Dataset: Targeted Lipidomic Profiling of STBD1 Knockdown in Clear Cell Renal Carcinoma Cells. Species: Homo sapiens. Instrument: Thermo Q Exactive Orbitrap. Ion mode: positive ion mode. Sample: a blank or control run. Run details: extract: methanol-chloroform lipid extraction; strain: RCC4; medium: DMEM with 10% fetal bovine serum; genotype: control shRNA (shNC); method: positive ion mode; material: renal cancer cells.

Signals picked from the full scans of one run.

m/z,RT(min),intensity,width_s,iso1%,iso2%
644.495,7.72,2.9e4,29,-,-
218.920,7.72,2.8e4,18,-,-
242.120,7.72,2.7e4,11,-,-
832.514,7.72,2.6e4,16,-,-
220.206,7.72,2.2e4,16,-,-
227.200,7.72,2.1e4,24,-,-
201.112,7.72,2.0e4,13,-,-
290.211,7.72,1.9e4,31,-,-
777.538,7.75,1.5e5,10,-,-
799.519,7.75,1.2e5,8,35,-
396.420,7.75,9.7e4,8,31,-
696.539,7.75,8.8e4,8,51,-
810.528,7.75,6.0e4,13,-,-
846.526,7.75,4.3e4,14,-,-
228.105,7.75,4.1e4,10,-,-
239.200,7.75,3.9e4,11,-,-
600.468,7.75,3.3e4,36,-,-
688.523,7.75,2.5e4,28,-,-
298.274,7.75,2.1e4,11,-,-
222.149,7.75,2.1e4,29,-,-
225.148,7.75,2.0e4,23,-,-
1226.809,7.77,3.8e5,6,77,34
1231.764,7.77,3.0e5,8,81,31
1247.738,7.77,2.2e5,8,85,46
606.544,7.77,1.2e5,8,45,-
758.560,7.77,9.3e4,19,-,-
819.513,7.77,8.4e4,8,-,-
821.502,7.77,5.8e4,8,-,-
665.531,7.77,5.5e4,16,-,-
261.131,7.77,2.4e4,94,-,-
295.956,7.77,2.1e4,31,-,-
241.143,7.77,1.8e4,31,-,-
340.293,7.80,1.3e5,16,-,-
797.531,7.80,1.0e5,23,-,-
857.608,7.80,3.4e4,13,133,-
520.509,7.83,9.4e4,7,-,-
1006.668,7.83,8.7e4,8,70,-
790.807,7.83,5.4e4,40,30,-
555.591,7.83,2.8e4,7,-,-
206.190,7.83,1.9e4,45,-,-
664.528,7.85,1.2e5,14,-,-
916.482,7.85,7.2e4,10,47,-
686.510,7.85,3.6e4,10,-,-
328.256,7.85,2.6e4,29,-,-
594.525,7.85,2.5e4,12,-,-
257.174,7.85,2.3e4,21,-,-
1058.475,7.85,2.2e4,11,-,-
442.400,7.85,1.9e4,11,-,-
380.337,7.85,1.8e4,41,-,-
718.538,7.88,4.0e5,16,52,-
757.558,7.88,3.6e5,18,-,-
778.536,7.88,2.8e5,8,40,-
693.601,7.88,2.6e5,8,45,-
843.682,7.88,2.0e5,8,48,-
346.333,7.88,1.7e5,8,24,-
1550.062,7.88,1.3e5,8,97,-
675.590,7.88,1.3e5,6,50,-
714.577,7.88,1.1e5,6,-,-
844.484,7.88,1.0e5,10,59,39
829.666,7.88,1.0e5,7,55,-
1484.115,7.88,8.1e4,7,-,-
801.635,7.88,7.3e4,7,-,-
428.385,7.88,5.4e4,11,-,-
773.603,7.88,5.0e4,7,46,-
990.487,7.88,4.6e4,11,59,-
984.468,7.88,4.3e4,8,-,-
794.508,7.88,4.3e4,10,-,-
250.988,7.88,4.0e4,36,-,-
611.543,7.88,3.5e4,10,-,-
318.300,7.88,3.4e4,16,-,-
788.617,7.88,3.4e4,8,-,-
733.557,7.88,2.9e4,10,59,-
228.232,7.88,2.8e4,57,-,-
787.617,7.88,2.5e4,7,-,-
439.382,7.88,2.2e4,28,-,-
234.185,7.88,2.1e4,11,-,-
1160.793,7.88,2.1e4,6,-,-
388.254,7.88,2.1e4,8,-,-
465.453,7.88,2.1e4,11,-,-
336.326,7.88,2.1e4,21,-,-
358.368,7.88,1.9e4,15,-,-
446.253,7.88,1.9e4,15,-,-
453.399,7.88,1.8e4,11,-,-
747.565,7.88,1.8e4,13,-,-
355.247,7.88,1.8e4,13,-,-
218.154,7.88,1.7e4,31,-,-
804.551,7.91,3.0e5,8,54,-
854.513,7.91,2.5e5,10,59,17
1528.078,7.91,2.0e5,7,72,40
738.507,7.91,2.0e5,8,41,-
1506.098,7.91,1.8e5,7,94,-
763.537,7.91,1.5e5,8,-,-
299.258,7.91,1.4e5,8,25,-
780.511,7.91,1.3e5,10,41,-
741.557,7.91,1.2e5,8,-,-
686.557,7.91,1.2e5,7,31,-
848.496,7.91,1.1e5,8,62,-
922.500,7.91,1.1e5,10,57,-
758.582,7.91,8.2e4,7,-,-
820.518,7.91,5.5e4,21,-,-
610.541,7.91,5.3e4,10,-,-
502.316,7.91,5.1e4,15,-,-
836.096,7.91,4.9e4,8,51,-
760.489,7.91,4.8e4,7,-,-
871.501,7.91,4.6e4,10,-,-
488.301,7.91,4.6e4,8,-,-
556.530,7.91,3.9e4,8,-,-
906.481,7.91,3.3e4,11,-,-
571.462,7.91,3.2e4,21,-,-
928.456,7.91,3.1e4,11,57,-
265.180,7.91,2.9e4,79,-,-
953.429,7.91,2.8e4,7,-,-
460.269,7.91,2.8e4,24,-,-
872.540,7.91,2.8e4,13,-,-
610.185,7.91,2.5e4,45,-,-
279.195,7.91,2.4e4,15,-,-
208.133,7.91,2.3e4,16,-,-
568.535,7.91,2.3e4,7,-,-
344.228,7.91,2.1e4,13,-,-
443.420,7.91,2.1e4,13,-,-
513.420,7.91,2.1e4,12,-,-
615.487,7.91,2.0e4,11,-,-
254.248,7.91,1.9e4,16,-,-
502.374,7.91,1.8e4,13,-,-
651.535,7.94,3.3e5,8,50,-
526.520,7.94,2.4e5,8,37,-
740.566,7.94,1.6e5,6,-,-
928.592,7.94,1.5e5,8,62,-
911.564,7.94,1.3e5,8,51,-
933.547,7.94,1.3e5,8,54,-
912.471,7.94,4.2e4,11,68,-
863.461,7.94,3.5e4,7,-,-
684.203,7.94,3.0e4,44,52,-
275.277,7.94,3.0e4,23,-,-
330.264,7.94,2.9e4,11,-,-
713.558,7.94,2.5e4,6,-,-
243.159,7.94,2.2e4,13,-,-
1215.769,7.97,3.7e5,7,70,33
1210.815,7.97,2.4e5,7,94,41
1231.744,7.97,2.1e5,7,81,-
955.528,7.97,8.2e4,7,-,-
1238.831,7.97,8.0e4,7,49,-
794.570,7.97,7.3e4,12,-,-
1251.840,7.97,7.3e4,8,-,-
1253.852,7.97,3.6e4,7,-,-
957.538,7.97,2.4e4,7,-,-
206.154,7.97,1.9e4,7,-,-
551.504,7.99,1.3e5,8,44,-
833.516,7.99,3.9e4,8,64,-
881.513,8.07,2.0e5,8,-,-
473.265,8.07,8.0e4,19,-,-
775.549,8.10,3.4e5,6,-,-
780.554,8.10,2.9e5,9,66,-
739.527,8.10,2.4e5,8,-,-
439.213,8.10,2.3e5,153,-,-
636.496,8.10,2.3e5,12,-,-
352.108,8.10,2.2e5,146,-,-
908.616,8.10,1.9e5,11,-,-
282.279,8.10,1.9e5,14,-,-
861.533,8.10,1.9e5,6,-,-
795.574,8.10,1.9e5,14,-,-
810.532,8.10,1.8e5,6,-,-
783.517,8.10,1.6e5,8,68,55
664.528,8.10,1.3e5,9,-,-
235.205,8.10,9.9e4,6,-,-
237.185,8.10,9.1e4,8,-,-
682.578,8.10,8.0e4,6,-,-
313.273,8.12,2.2e5,12,-,-
384.347,8.12,1.2e5,17,-,-
453.229,8.15,3.6e5,153,-,-
740.524,8.15,3.6e5,14,-,-
690.543,8.15,2.1e5,12,-,-
761.589,8.15,1.5e5,14,-,-
416.215,8.15,1.3e5,17,-,-
701.560,8.15,1.2e5,16,-,-
753.613,8.15,9.1e4,8,-,-
371.264,8.15,6.4e4,8,-,-
718.538,8.18,3.7e5,12,-,-
858.525,8.18,2.9e5,9,-,-
651.535,8.18,2.6e5,11,-,-
820.585,8.18,1.7e5,17,-,-
858.600,8.18,1.3e5,15,-,-
907.528,8.18,1.2e5,11,-,-
790.574,8.20,4.3e5,6,-,-
341.305,8.20,3.9e5,6,-,-
794.570,8.20,3.8e5,6,-,-
739.719,8.20,3.7e5,6,-,-
383.331,8.20,3.7e5,9,26,-
707.476,8.20,3.1e5,6,-,-
716.562,8.20,2.5e5,8,-,-
774.068,8.20,1.8e5,6,-,-
482.405,8.20,1.7e5,49,-,-
595.615,8.20,1.3e5,6,-,-
663.453,8.20,1.1e5,11,-,-
270.214,8.20,8.9e4,33,-,-
267.195,8.20,7.6e4,37,-,-
1026.694,8.23,3.0e5,6,50,-
931.528,8.23,2.9e5,6,45,-
772.994,8.23,2.8e5,6,-,-
540.535,8.23,2.6e5,5,-,-
395.405,8.23,2.2e5,14,-,-
391.284,8.23,1.0e5,24,-,-
293.211,8.23,9.0e4,8,-,-
786.539,8.23,8.7e4,9,-,-
930.607,8.25,3.1e5,8,-,-
913.581,8.25,2.7e5,6,-,-
818.588,8.25,1.8e5,11,-,-
729.590,8.28,3.7e5,9,-,-
517.532,8.28,2.8e5,6,46,-
935.561,8.28,2.0e5,5,47,-
896.603,8.28,1.2e5,11,-,-
796.507,8.31,2.1e5,13,-,-
609.325,8.31,1.7e5,13,-,-
751.573,8.31,1.7e5,8,66,-
789.803,8.31,1.6e5,67,-,-
300.144,8.31,7.4e4,32,-,-
355.284,8.31,7.3e4,22,-,-
519.139,8.33,4.1e5,6,55,34
606.544,8.33,3.0e5,14,-,-
812.493,8.33,2.1e5,11,53,36
503.108,8.33,1.9e5,6,45,-
757.583,8.33,1.3e5,8,-,-
1486.083,8.33,1.2e5,10,79,-
1493.181,8.33,1.1e5,8,-,-
790.607,8.33,1.0e5,11,-,-
890.511,8.33,9.4e4,13,-,-
437.193,8.33,7.7e4,31,-,-
742.029,8.33,6.4e4,8,-,-
958.498,8.33,5.0e4,10,-,-
459.249,8.33,3.9e4,29,-,-
861.534,8.33,3.7e4,13,-,-
770.510,8.36,4.4e5,19,-,-
739.600,8.36,3.2e5,11,52,13
551.503,8.36,1.1e5,8,-,-
281.051,8.36,9.1e4,6,-,-
535.539,8.36,7.3e4,6,-,-
678.543,8.36,5.9e4,13,-,-
784.513,8.38,1.1e5,11,64,-
523.556,8.38,4.9e4,7,-,-
711.517,8.38,4.2e4,8,-,-
280.235,8.38,3.1e4,10,-,-
872.540,8.41,1.8e5,8,46,-
884.617,8.41,1.4e5,8,49,-
820.526,8.41,1.2e5,10,-,-
732.486,8.41,1.1e5,10,-,-
755.038,8.41,1.1e5,10,-,-
731.552,8.41,8.3e4,8,-,-
806.492,8.41,7.6e4,8,-,-
779.542,8.41,6.6e4,11,-,-
299.258,8.41,4.8e4,30,-,-
294.952,8.41,3.6e4,8,-,-
264.195,8.41,3.6e4,19,-,-
771.513,8.44,3.3e5,13,41,-
708.511,8.44,2.9e5,6,-,-
608.421,8.44,2.6e5,6,-,-
607.391,8.44,2.3e5,7,-,-
766.477,8.44,2.3e5,8,46,-
814.572,8.44,1.7e5,10,-,-
839.514,8.44,1.4e5,27,78,-
796.585,8.44,1.1e5,11,-,-
352.108,8.44,9.7e4,29,-,-
768.045,8.44,8.6e4,6,-,-
230.247,8.44,5.6e4,32,-,-
793.051,8.44,4.8e4,6,-,-
644.493,8.44,4.4e4,14,-,-
269.247,8.44,4.3e4,27,-,-
754.609,8.44,3.7e4,13,-,-
812.552,8.46,2.2e5,18,-,-
846.541,8.46,1.1e5,11,48,-
793.496,8.46,6.4e4,11,-,-
1512.097,8.46,6.3e4,13,-,-
832.508,8.46,6.2e4,22,-,-
496.421,8.46,6.2e4,22,-,-
889.530,8.46,5.2e4,10,-,-
394.353,8.46,4.4e4,32,-,-
392.288,8.46,4.3e4,14,-,-
209.153,8.46,4.0e4,10,-,-
227.164,8.46,2.4e4,16,-,-
536.504,8.49,4.0e5,8,45,-
816.622,8.49,6.1e4,11,-,-
283.226,8.49,5.2e4,31,-,-
664.491,8.49,5.0e4,6,-,-
428.385,8.49,5.0e4,31,-,-
556.442,8.49,4.9e4,32,-,-
600.468,8.49,4.7e4,21,-,-
752.522,8.49,4.5e4,11,-,-
243.122,8.49,3.7e4,24,-,-
220.169,8.49,2.5e4,10,-,-
886.623,8.52,4.2e5,8,61,-
538.520,8.52,4.0e5,6,41,-
1480.117,8.52,4.0e5,6,84,40
838.559,8.52,3.6e5,10,42,15
744.610,8.52,1.7e5,6,-,-
1531.137,8.52,1.6e5,6,-,-
898.555,8.52,1.4e5,14,64,-
235.205,8.52,5.8e4,30,-,-
614.483,8.52,5.8e4,32,-,-
860.541,8.52,4.8e4,19,-,-
298.246,8.52,4.6e4,30,-,-
424.363,8.52,4.3e4,29,-,-
283.263,8.52,4.2e4,24,-,-
206.190,8.52,4.1e4,24,-,-
778.537,8.52,3.2e4,19,-,-
856.583,8.54,4.3e5,10,40,-
1427.140,8.54,4.3e5,6,72,-
492.550,8.54,1.5e5,8,-,-
742.574,8.54,1.1e5,14,46,-
556.530,8.54,9.4e4,14,42,-
314.269,8.54,8.1e4,32,-,-
817.626,8.54,6.0e4,8,-,-
488.394,8.54,3.5e4,18,-,-
271.154,8.54,3.3e4,11,-,-
795.560,8.57,2.4e5,10,-,-
813.554,8.57,1.0e5,14,-,-
570.458,8.57,7.8e4,32,-,-
213.112,8.57,4.8e4,22,-,-
283.175,8.57,4.6e4,29,-,-
474.285,8.57,4.1e4,31,-,-
299.221,8.57,3.9e4,21,-,-
842.520,8.57,3.9e4,11,-,-
222.149,8.57,3.3e4,13,-,-
233.153,8.57,2.7e4,11,-,-
796.528,8.60,3.4e5,14,49,26
789.550,8.60,2.5e5,26,-,-
785.532,8.60,8.7e4,8,-,-
882.598,8.60,5.9e4,11,-,-
1538.115,8.60,4.7e4,6,95,-
341.232,8.60,4.6e4,29,-,-
736.586,8.60,4.4e4,14,-,-
690.507,8.62,3.6e5,11,43,10
838.511,8.62,1.3e5,24,-,-
916.526,8.62,7.6e4,16,65,-
712.489,8.62,7.1e4,10,-,-
237.184,8.62,5.9e4,26,-,-
454.232,8.62,5.5e4,19,-,-
734.471,8.62,4.5e4,11,-,-
473.265,8.62,4.2e4,14,-,-
776.547,8.62,4.2e4,11,-,-
900.563,8.62,3.4e4,19,-,-
267.232,8.62,3.0e4,19,-,-
226.180,8.62,2.8e4,24,-,-
211.132,8.62,2.8e4,8,-,-
724.527,8.65,4.2e5,10,40,10
584.543,8.65,1.3e5,8,33,-
810.527,8.65,1.2e5,13,68,-
288.922,8.65,1.0e5,15,-,-
746.509,8.65,6.1e4,8,-,-
253.216,8.65,5.4e4,32,-,-
584.474,8.65,4.5e4,14,-,-
241.216,8.65,3.9e4,29,-,-
799.543,8.65,3.9e4,10,-,-
234.221,8.65,3.3e4,11,-,-
911.562,8.68,4.0e5,8,56,19
906.607,8.68,3.7e5,8,58,18
933.545,8.68,2.5e5,8,38,-
591.535,8.68,1.7e5,8,46,-
816.589,8.68,1.2e5,13,71,-
539.536,8.68,1.1e5,7,-,-
790.806,8.68,7.4e4,34,-,-
762.503,8.68,7.3e4,5,-,-
820.586,8.68,7.2e4,8,-,-
524.540,8.68,5.8e4,6,-,-
784.488,8.68,5.5e4,6,-,-
294.952,8.68,4.9e4,13,-,-
284.294,8.68,4.6e4,21,-,-
216.922,8.68,4.4e4,10,-,-
425.198,8.68,4.3e4,29,-,-
404.198,8.68,4.3e4,7,-,-
684.203,8.68,4.2e4,8,-,-
249.185,8.68,3.6e4,14,-,-
460.269,8.68,3.5e4,19,-,-
432.238,8.68,2.9e4,6,-,-
417.159,8.70,2.9e5,8,22,-
822.542,8.70,2.1e5,7,46,-
865.529,8.70,1.6e5,10,59,29
864.525,8.70,1.5e5,7,-,-
794.061,8.70,1.2e5,8,-,-
891.546,8.70,1.1e5,8,-,-
842.631,8.70,9.7e4,8,56,-
518.566,8.70,9.4e4,6,-,-
617.551,8.70,8.4e4,10,-,-
656.619,8.70,8.1e4,7,-,-
781.053,8.70,8.0e4,10,-,-
226.951,8.70,7.1e4,11,-,-
256.263,8.70,6.8e4,34,-,-
665.374,8.70,6.4e4,7,-,-
751.546,8.70,5.1e4,11,-,-
788.596,8.70,4.5e4,6,-,-
942.544,8.70,4.2e4,8,-,-
777.565,8.70,3.9e4,7,-,-
227.127,8.70,3.5e4,16,-,-
717.590,8.73,3.2e5,10,39,11
659.266,8.73,2.1e5,7,-,-
341.305,8.73,1.7e5,16,26,-
738.505,8.73,1.7e5,8,-,-
739.572,8.73,1.6e5,8,-,-
623.327,8.73,1.3e5,7,-,-
339.289,8.73,1.3e5,13,-,-
760.488,8.73,7.1e4,7,-,-
708.264,8.73,6.6e4,7,-,-
